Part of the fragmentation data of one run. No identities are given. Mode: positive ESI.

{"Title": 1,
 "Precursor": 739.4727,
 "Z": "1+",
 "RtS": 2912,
 "peaks": [[124.9988,7],[155.0097,23],[182.1702,4],[184.0726,100],[185.0756,10],[210.0442,4],[227.1993,19],[228.2027,13],[229.2062,8],[255.2313,12],[256.2347,19],[257.2353,7],[309.2769,8],[697.1252,4]]}

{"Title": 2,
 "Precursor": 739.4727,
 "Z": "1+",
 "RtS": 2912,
 "peaks": [[184.1745,95],[227.2677,69],[228.2512,41],[255.2551,68],[256.3160,53],[281.2697,28],[309.3267,29],[376.4457,34],[679.7054,46],[680.5294,38],[683.5192,57],[694.5748,44],[721.6790,100],[722.5831,42]]}

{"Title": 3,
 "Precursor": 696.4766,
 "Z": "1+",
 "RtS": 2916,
 "peaks": [[480.2347,21],[511.2581,28],[527.2542,33],[528.2562,100],[535.2965,19],[536.2977,68],[537.3024,16],[567.3225,40],[583.3159,22],[584.3193,91],[592.3618,70],[623.3843,25],[640.3822,27],[648.4221,41]]}

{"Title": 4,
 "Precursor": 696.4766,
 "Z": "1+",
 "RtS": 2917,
 "peaks": [[640.3809,24],[648.3907,32],[678.7562,9],[679.4437,100]]}

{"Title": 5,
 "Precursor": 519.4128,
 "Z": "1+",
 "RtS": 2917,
 "peaks": [[151.1948,6],[419.4036,6],[463.3334,60],[475.5767,4],[477.4149,4],[483.5547,10],[501.5075,100]]}

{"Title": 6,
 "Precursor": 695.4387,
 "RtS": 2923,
 "peaks": [[184.0728,76],[185.0762,30],[186.0771,21],[419.2331,6],[495.2654,7],[509.2431,10],[527.2535,63],[535.2944,21],[536.3004,6],[583.3163,100],[591.3573,40],[639.3784,50],[647.4196,29],[695.4401,13]]}

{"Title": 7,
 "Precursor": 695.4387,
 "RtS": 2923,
 "peaks": [[565.3400,4],[583.2919,9],[621.3633,7],[639.3854,67],[647.4136,100],[677.4572,10]]}

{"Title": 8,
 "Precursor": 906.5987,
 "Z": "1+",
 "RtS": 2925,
 "peaks": [[227.1480,25],[295.2729,24],[355.1970,21],[602.1548,25],[623.5199,23],[647.5859,85],[748.6996,20],[847.6777,21],[871.8729,43],[875.8675,23],[877.1216,75],[887.8466,21],[888.8552,97],[889.7755,100]]}

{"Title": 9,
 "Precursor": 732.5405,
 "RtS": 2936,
 "peaks": [[184.0561,100],[185.0411,27],[186.0078,11],[715.5460,7]]}

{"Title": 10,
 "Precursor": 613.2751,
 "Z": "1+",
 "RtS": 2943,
 "peaks": [[239.2346,43],[339.9989,21],[595.2044,15],[596.2258,100]]}

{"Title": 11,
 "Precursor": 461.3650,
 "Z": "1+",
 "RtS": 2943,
 "peaks": [[83.1097,7],[99.1086,44],[113.1115,9],[141.1359,79],[149.0382,8],[155.1383,67],[289.1123,100],[303.0927,84],[307.1873,42],[321.2116,31],[443.4484,9]]}

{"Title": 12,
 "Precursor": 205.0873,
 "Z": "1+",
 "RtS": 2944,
 "peaks": [[135.1428,11],[149.0478,100],[163.1843,7],[164.0031,4],[177.2165,8],[187.2058,14]]}

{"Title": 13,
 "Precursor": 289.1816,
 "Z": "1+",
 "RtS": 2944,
 "peaks": [[106.0855,100],[107.0865,31],[135.0797,41],[135.1163,56],[143.9313,34],[149.0579,46],[149.1311,29],[163.1478,52],[228.1997,42],[229.1136,32],[240.0503,32],[258.3177,29],[289.1773,95]]}

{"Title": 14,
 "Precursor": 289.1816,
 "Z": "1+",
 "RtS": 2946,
 "peaks": [[121.1054,19],[138.0523,8],[149.0738,16],[161.1616,13],[189.1488,7],[193.1131,12],[201.2011,9],[213.1865,7],[228.2210,10],[229.1747,16],[231.1806,16],[271.2028,100],[272.1223,22],[273.2215,7]]}

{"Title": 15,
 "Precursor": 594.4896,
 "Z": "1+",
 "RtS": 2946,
 "peaks": [[104.1064,100],[124.9993,9],[184.0728,42],[594.4837,16]]}

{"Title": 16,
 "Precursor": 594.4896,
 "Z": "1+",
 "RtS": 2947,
 "peaks": [[184.1359,10],[237.2524,33],[339.9959,95],[376.2248,13],[531.5511,14],[535.2065,10],[538.2960,40],[539.4117,20],[549.5914,56],[558.6752,10],[559.5798,11],[576.5775,100],[577.5429,89],[585.8860,23]]}

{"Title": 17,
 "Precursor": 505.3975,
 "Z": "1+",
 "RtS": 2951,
 "peaks": [[393.3898,5],[407.4626,4],[447.4858,14],[448.3022,7],[449.3651,33],[459.5616,5],[469.4682,10],[487.4862,100]]}

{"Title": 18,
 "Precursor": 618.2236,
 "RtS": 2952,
 "peaks": [[309.2907,6],[341.3136,9],[506.4787,6],[558.5648,10],[559.5922,16],[560.6299,13],[561.5015,7],[562.4341,10],[573.5361,14],[581.5583,12],[583.4678,6],[599.5845,100],[600.5825,72],[601.4534,11]]}

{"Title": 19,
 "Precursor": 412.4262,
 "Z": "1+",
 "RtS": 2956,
 "peaks": [[338.4205,10],[342.2804,7],[356.3973,7],[377.3998,15],[394.4135,100],[395.4529,28]]}

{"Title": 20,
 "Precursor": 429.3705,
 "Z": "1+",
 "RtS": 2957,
 "peaks": [[163.1381,7],[165.1211,30],[173.0924,13],[201.1323,100],[202.2191,6],[205.1693,6],[219.1422,11],[261.2415,4],[341.0433,13],[373.2102,16],[401.4142,6],[411.4595,19]]}

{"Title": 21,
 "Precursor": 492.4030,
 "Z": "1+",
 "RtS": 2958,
 "peaks": [[437.1230,17],[447.2921,100],[474.4681,18]]}

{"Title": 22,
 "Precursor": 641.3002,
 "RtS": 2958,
 "peaks": [[95.0850,4],[109.1007,4],[529.3421,47],[585.4042,100]]}

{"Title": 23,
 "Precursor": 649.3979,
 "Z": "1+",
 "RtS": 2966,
 "peaks": [[369.0853,6],[425.1490,40],[481.2108,99],[536.3001,10],[537.2708,100],[592.3597,9],[593.3666,35]]}

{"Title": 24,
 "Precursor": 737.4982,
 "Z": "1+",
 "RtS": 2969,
 "peaks": [[183.9788,18],[311.3537,11],[340.3047,19],[482.3958,9],[483.4586,12],[551.9706,13],[552.6516,100],[596.5456,31],[661.5817,26],[678.3380,29],[679.4869,20],[718.8113,15],[719.7843,22],[720.5822,14]]}

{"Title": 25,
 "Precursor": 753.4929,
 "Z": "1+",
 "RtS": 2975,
 "peaks": [[146.9813,19],[184.0726,100],[185.0758,9],[547.4660,4],[548.4738,5],[569.4549,9],[570.4552,12]]}

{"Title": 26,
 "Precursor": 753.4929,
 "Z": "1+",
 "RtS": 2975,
 "peaks": [[184.0310,36],[569.4728,10],[570.5279,12],[612.5591,4],[647.4183,5],[679.3732,5],[693.4929,68],[694.5513,100],[695.4907,10],[706.5607,10],[707.5229,9],[735.7418,17],[736.5284,5]]}

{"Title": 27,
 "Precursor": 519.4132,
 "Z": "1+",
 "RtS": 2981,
 "peaks": [[151.1455,8],[432.3752,5],[461.5364,5],[463.3521,10],[473.4416,6],[501.4845,100],[502.5449,6]]}

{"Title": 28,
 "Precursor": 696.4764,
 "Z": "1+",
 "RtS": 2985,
 "peaks": [[640.4658,5],[641.4421,24],[649.5122,17],[679.6699,10],[680.5082,100]]}

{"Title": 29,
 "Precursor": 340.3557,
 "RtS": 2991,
 "peaks": [[324.9858,3],[340.3562,100]]}

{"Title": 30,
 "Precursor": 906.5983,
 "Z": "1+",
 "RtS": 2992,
 "peaks": [[255.2176,8],[309.3582,100],[310.3819,24],[355.2857,9],[429.2631,10],[502.3242,7],[647.6428,18],[790.9305,8],[861.7743,7],[871.8613,11],[885.0213,15],[888.8159,56],[889.7599,26],[897.6705,10]]}

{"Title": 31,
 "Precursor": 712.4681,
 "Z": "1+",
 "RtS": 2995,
 "peaks": [[95.0849,4],[184.0727,100],[199.1319,15],[215.1271,4],[227.1646,5],[285.2418,13],[309.2771,8],[527.2553,14],[571.4709,20],[583.3165,28],[639.3779,18],[695.4345,4]]}

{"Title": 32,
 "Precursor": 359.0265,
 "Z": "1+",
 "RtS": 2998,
 "peaks": [[109.1009,82],[149.1304,77],[156.1752,52],[159.1339,41],[163.1461,69],[177.8137,51],[191.1777,100],[327.6934,52]]}

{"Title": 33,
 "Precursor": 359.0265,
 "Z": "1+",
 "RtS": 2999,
 "peaks": [[123.1519,27],[135.1195,22],[149.1655,47],[155.1907,11],[177.2224,57],[191.2122,100],[241.7312,12],[251.0914,13],[263.3248,12],[281.8330,12],[289.3381,13],[302.3335,18],[341.2819,82],[342.2063,17]]}

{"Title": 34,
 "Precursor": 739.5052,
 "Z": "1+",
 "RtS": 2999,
 "peaks": [[598.5949,16],[648.5532,17],[721.5107,12],[722.4117,100]]}

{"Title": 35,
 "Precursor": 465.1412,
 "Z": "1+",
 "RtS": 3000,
 "peaks": [[409.4421,9],[446.4980,4],[447.4865,32],[448.1251,100]]}

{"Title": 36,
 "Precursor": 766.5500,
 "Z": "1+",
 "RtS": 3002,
 "peaks": [[184.0330,15],[375.3852,13],[413.2036,5],[581.5782,11],[625.5722,100],[647.5373,12],[666.6350,5],[678.8793,7],[679.5153,92],[680.5551,5],[720.6332,9],[748.5290,21],[749.5275,42]]}

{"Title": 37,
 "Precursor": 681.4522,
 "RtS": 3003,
 "peaks": [[569.3379,7],[607.4365,7],[609.4594,7],[624.5814,17],[625.4357,69],[663.4476,100]]}

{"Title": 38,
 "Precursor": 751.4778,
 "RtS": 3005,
 "peaks": [[124.9991,4],[184.0726,100],[185.0761,13],[647.4193,82]]}

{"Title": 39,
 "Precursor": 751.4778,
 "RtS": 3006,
 "peaks": [[184.0631,18],[647.4331,18],[704.8375,8],[705.5131,100]]}

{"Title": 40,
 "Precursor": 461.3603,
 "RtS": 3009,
 "peaks": [[113.1053,7],[141.1261,75],[149.0374,11],[155.1512,56],[289.1305,100],[303.1352,64],[307.1907,26],[321.2065,23],[443.5011,9],[445.0114,16]]}

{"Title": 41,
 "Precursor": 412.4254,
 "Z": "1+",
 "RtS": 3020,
 "peaks": [[300.3571,26],[301.2706,6],[338.3310,9],[356.3714,5],[370.4049,6],[394.4406,100],[395.3544,12]]}

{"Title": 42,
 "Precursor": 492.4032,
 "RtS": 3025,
 "peaks": [[437.2119,28],[447.3299,100],[474.4460,25],[475.4258,4]]}

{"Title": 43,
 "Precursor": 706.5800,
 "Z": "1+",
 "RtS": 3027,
 "peaks": [[184.0727,100],[185.0762,18],[186.0770,15]]}

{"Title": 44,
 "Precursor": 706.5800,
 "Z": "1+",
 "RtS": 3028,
 "peaks": [[184.0621,100],[185.0383,29],[186.0328,22],[687.7033,4],[688.6354,12]]}

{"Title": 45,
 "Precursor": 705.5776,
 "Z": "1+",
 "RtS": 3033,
 "peaks": [[184.0727,100],[185.0762,26],[186.0770,11]]}

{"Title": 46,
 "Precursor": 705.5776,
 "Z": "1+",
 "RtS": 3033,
 "peaks": [[184.0656,100],[185.0360,28],[186.0556,11],[687.6424,12]]}

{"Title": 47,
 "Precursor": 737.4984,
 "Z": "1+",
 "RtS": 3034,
 "peaks": [[99.8850,4],[109.1046,5],[184.0727,100],[185.0774,9],[236.0049,5],[264.9947,4],[270.1102,4],[305.3187,5],[324.1864,4],[552.5074,10],[554.7849,5],[605.3710,13],[661.4333,15],[697.6578,5]]}

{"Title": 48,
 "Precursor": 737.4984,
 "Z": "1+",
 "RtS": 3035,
 "peaks": [[184.0900,16],[551.5499,11],[552.5243,100],[625.5824,9],[677.5184,6],[678.6627,13],[679.4957,74],[681.4427,8],[719.7335,18],[720.5343,5]]}

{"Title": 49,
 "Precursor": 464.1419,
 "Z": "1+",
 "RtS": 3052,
 "peaks": [[149.0444,19],[221.1249,8],[289.9904,7],[327.0822,8],[341.0208,11],[342.0198,12],[343.0145,100],[347.7169,8],[351.3225,42],[359.0262,14],[360.0245,13],[361.0243,88],[398.8676,8],[431.0866,36]]}

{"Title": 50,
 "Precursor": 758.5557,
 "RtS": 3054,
 "peaks": [[184.0442,100],[185.0502,26],[186.0169,10]]}

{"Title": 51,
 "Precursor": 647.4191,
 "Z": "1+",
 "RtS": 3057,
 "peaks": [[479.2326,3],[535.2953,15],[591.3580,27],[647.4201,100]]}

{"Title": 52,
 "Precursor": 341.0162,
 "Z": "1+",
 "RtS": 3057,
 "peaks": [[324.9851,18],[326.9646,1],[341.0164,100]]}

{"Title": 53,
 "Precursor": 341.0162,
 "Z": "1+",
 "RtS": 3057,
 "peaks": [[95.0023,6],[285.3551,7],[323.3876,5],[324.9985,100],[326.0158,48],[327.1118,6]]}

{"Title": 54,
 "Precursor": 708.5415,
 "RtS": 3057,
 "peaks": [[184.0728,100],[185.0762,24],[186.0770,10]]}

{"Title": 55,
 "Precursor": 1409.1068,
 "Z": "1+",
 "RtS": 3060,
 "peaks": [[703.6394,66],[704.6404,38],[705.8497,15],[706.5842,78],[707.5338,37],[720.5752,8],[721.5629,4],[887.7347,6],[888.9766,18],[889.6849,100],[890.5940,56]]}

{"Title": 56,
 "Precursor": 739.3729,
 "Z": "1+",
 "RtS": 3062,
 "peaks": [[184.0340,8],[598.5261,15],[648.4597,11],[722.2868,100]]}

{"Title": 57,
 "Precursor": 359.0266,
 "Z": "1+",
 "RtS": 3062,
 "peaks": [[114.1420,68],[149.1323,84],[153.1234,67],[154.0992,65],[166.0947,63],[184.0718,100],[221.0316,64],[269.2368,80],[275.3224,66],[296.3316,67],[307.8256,64],[353.2794,79],[355.1849,73]]}

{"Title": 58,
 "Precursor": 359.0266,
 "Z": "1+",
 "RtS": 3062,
 "peaks": [[105.1373,6],[133.0771,7],[135.1175,18],[163.1979,17],[177.1926,23],[215.2155,13],[257.3127,6],[261.1376,16],[275.2162,10],[286.2841,15],[289.3023,7],[303.1986,27],[323.2765,14],[341.3444,100]]}

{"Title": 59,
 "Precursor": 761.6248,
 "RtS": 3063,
 "peaks": [[184.0816,100],[185.1061,16],[522.3818,6],[575.6729,9],[576.6115,61],[577.5178,7],[620.6315,10],[621.6834,10],[702.7486,15],[703.6340,24],[705.5897,6],[725.8453,6],[743.6738,31],[744.7004,21]]}

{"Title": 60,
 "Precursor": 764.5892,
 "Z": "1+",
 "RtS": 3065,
 "peaks": [[184.0064,46],[577.6463,11],[578.5767,12],[579.5509,98],[623.5101,58],[706.5712,100],[746.4524,4]]}

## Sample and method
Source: Homo sapiens
Mass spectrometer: LTQ Orbitrap Velos
Material: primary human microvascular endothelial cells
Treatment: mock infection
Time: 48 h
Method: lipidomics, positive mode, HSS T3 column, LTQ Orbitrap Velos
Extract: MPLEx chloroform phase (lipids)
Title: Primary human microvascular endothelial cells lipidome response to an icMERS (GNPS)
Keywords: omics, lipidomics, MERS-CoV
